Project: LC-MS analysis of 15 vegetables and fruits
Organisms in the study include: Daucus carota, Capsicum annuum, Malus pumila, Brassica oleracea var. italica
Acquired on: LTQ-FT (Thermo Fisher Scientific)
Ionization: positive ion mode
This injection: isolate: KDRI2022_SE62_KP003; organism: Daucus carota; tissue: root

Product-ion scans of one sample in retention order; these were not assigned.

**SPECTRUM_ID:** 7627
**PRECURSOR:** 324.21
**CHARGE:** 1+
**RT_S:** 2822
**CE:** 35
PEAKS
212.09, 3
268.11, 100

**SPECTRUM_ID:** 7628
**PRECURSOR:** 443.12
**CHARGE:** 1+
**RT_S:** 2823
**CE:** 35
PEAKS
148.89, 6
149.96, 6
177.00, 16
177.99, 13
194.98, 90
195.97, 100
370.72, 9
408.17, 6
426.18, 12
435.59, 7

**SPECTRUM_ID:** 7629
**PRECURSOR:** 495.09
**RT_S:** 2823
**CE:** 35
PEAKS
409.27, 5
449.35, 2
451.19, 100
477.05, 3

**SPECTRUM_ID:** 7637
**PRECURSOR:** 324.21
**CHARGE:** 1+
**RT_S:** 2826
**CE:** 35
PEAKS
212.15, 3
268.13, 100

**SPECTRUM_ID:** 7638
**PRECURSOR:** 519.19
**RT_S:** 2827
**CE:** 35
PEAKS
357.29, 14
365.30, 16
394.39, 14
395.47, 18
426.73, 12
447.32, 16
449.25, 12
483.35, 41
487.30, 15
501.28, 100

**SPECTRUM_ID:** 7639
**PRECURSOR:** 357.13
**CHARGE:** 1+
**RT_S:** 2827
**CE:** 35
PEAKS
289.04, 2
307.20, 4
309.09, 4
321.18, 79
327.10, 26
339.10, 100

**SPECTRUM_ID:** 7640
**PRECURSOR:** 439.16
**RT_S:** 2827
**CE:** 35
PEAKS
245.05, 5
287.00, 3
289.02, 35
353.25, 6
395.19, 100
421.21, 7

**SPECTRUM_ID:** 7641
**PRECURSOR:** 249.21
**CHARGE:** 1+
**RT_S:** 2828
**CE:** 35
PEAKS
100.81, 6
114.76, 27
116.91, 12
134.86, 3
172.88, 100
174.90, 12
193.11, 3
202.93, 4
221.02, 3
230.94, 29

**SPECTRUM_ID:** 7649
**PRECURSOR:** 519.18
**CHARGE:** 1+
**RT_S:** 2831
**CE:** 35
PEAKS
320.90, 16
339.10, 20
365.39, 14
369.25, 20
474.18, 15
475.17, 40
483.21, 22
489.48, 13
501.17, 100
509.46, 12

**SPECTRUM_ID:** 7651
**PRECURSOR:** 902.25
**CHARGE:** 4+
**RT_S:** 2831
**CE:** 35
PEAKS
328.32, 53
648.08, 21
813.61, 14
947.87, 41
971.20, 35
971.84, 100
1046.48, 29
1141.07, 12
1476.60, 41
1477.47, 24

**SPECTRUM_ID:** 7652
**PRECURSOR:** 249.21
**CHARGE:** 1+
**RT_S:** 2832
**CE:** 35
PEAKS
100.85, 6
114.88, 34
116.96, 13
172.90, 100
174.80, 8
188.94, 4
191.13, 4
193.06, 5
221.03, 4
231.05, 19

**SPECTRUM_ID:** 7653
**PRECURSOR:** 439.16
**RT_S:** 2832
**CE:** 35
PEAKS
245.11, 4
289.11, 33
353.19, 7
395.19, 100
396.20, 2
421.16, 6

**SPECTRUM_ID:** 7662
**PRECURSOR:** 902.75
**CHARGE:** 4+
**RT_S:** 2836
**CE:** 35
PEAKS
328.22, 37
328.93, 25
648.11, 25
813.59, 25
947.73, 32
948.57, 15
971.40, 100
972.03, 62
1476.51, 40
1477.41, 29

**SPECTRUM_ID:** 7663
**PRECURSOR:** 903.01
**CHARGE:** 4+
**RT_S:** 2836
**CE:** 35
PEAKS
328.40, 37
648.22, 13
813.64, 14
827.93, 15
948.11, 21
971.24, 28
971.90, 100
1046.49, 13
1476.13, 14
1476.89, 33

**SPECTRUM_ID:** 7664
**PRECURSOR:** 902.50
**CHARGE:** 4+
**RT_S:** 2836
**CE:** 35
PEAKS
328.31, 34
648.05, 12
809.14, 12
813.54, 17
941.74, 9
947.85, 19
971.62, 100
1046.29, 9
1476.58, 20
1477.47, 13

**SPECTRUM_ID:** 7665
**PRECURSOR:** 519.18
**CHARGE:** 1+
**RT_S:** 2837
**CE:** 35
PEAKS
308.11, 47
327.35, 40
377.24, 32
395.67, 31
475.05, 34
476.14, 60
483.22, 53
500.88, 100
501.55, 47
509.57, 42

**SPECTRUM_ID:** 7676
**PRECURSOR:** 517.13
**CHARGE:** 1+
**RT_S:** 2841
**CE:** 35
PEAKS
229.08, 4
251.34, 5
266.98, 5
330.76, 6
337.36, 6
362.06, 6
397.08, 6
457.27, 9
471.07, 6
499.15, 100

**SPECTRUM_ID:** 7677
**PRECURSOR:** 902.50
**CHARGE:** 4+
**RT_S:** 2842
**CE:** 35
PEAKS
328.19, 19
328.82, 14
648.13, 15
813.63, 12
947.87, 18
971.52, 100
972.31, 13
1046.48, 12
1476.66, 20
1477.57, 15

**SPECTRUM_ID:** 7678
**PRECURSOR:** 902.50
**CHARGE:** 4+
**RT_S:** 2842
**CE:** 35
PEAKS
328.33, 57
648.15, 26
813.74, 23
828.31, 26
947.86, 37
971.29, 62
971.95, 100
1046.67, 30
1476.37, 26
1477.23, 42

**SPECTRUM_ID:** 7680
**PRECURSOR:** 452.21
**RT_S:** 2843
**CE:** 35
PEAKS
168.90, 44
276.84, 26
378.98, 27
380.94, 87
387.67, 31
399.38, 33
414.02, 31
416.35, 38
427.06, 41
434.30, 100

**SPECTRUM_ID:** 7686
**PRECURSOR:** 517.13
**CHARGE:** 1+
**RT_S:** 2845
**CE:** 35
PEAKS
347.15, 10
385.23, 4
396.19, 5
437.25, 5
453.04, 7
473.21, 5
481.24, 6
497.97, 5
499.14, 100
503.16, 16

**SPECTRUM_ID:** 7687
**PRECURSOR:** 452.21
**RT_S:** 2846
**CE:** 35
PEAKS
169.04, 38
249.03, 25
378.85, 100
381.05, 36
387.51, 72
398.93, 69
408.86, 30
416.63, 38
434.40, 93
435.23, 27

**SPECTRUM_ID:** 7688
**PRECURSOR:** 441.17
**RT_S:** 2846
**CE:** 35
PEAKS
245.09, 4
289.10, 5
355.29, 9
397.21, 100
423.35, 2

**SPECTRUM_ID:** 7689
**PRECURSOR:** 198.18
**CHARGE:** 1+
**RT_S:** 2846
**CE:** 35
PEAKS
68.92, 45
80.92, 42
82.94, 97
92.95, 46
94.96, 61
96.81, 100
106.93, 56
111.02, 37
121.01, 49
180.14, 42

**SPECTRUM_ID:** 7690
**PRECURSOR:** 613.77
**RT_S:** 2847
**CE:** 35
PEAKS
194.33, 39
367.09, 31
451.16, 49
484.37, 84
495.90, 42
565.12, 35
592.33, 95
595.29, 89
596.19, 100
599.37, 32

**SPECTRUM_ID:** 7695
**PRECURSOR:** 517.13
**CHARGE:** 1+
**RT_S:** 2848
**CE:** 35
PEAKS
162.95, 5
165.02, 4
212.95, 5
337.28, 4
373.31, 4
473.23, 13
485.58, 5
490.10, 4
498.51, 5
499.24, 100

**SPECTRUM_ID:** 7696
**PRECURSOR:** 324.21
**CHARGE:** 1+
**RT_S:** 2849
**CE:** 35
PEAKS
211.98, 4
268.10, 100

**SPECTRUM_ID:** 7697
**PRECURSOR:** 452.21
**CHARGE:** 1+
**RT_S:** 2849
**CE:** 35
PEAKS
169.02, 63
231.12, 19
248.97, 41
378.76, 20
381.04, 80
399.10, 100
416.25, 51
417.05, 91
424.36, 22
434.15, 49

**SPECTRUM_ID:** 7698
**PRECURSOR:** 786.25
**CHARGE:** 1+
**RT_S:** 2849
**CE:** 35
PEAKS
308.14, 22
309.24, 32
323.17, 12
339.15, 41
341.13, 45
393.18, 19
468.13, 98
606.02, 100
656.96, 12
768.01, 84

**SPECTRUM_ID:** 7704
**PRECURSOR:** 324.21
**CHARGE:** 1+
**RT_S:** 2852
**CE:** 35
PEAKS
212.00, 3
268.13, 100
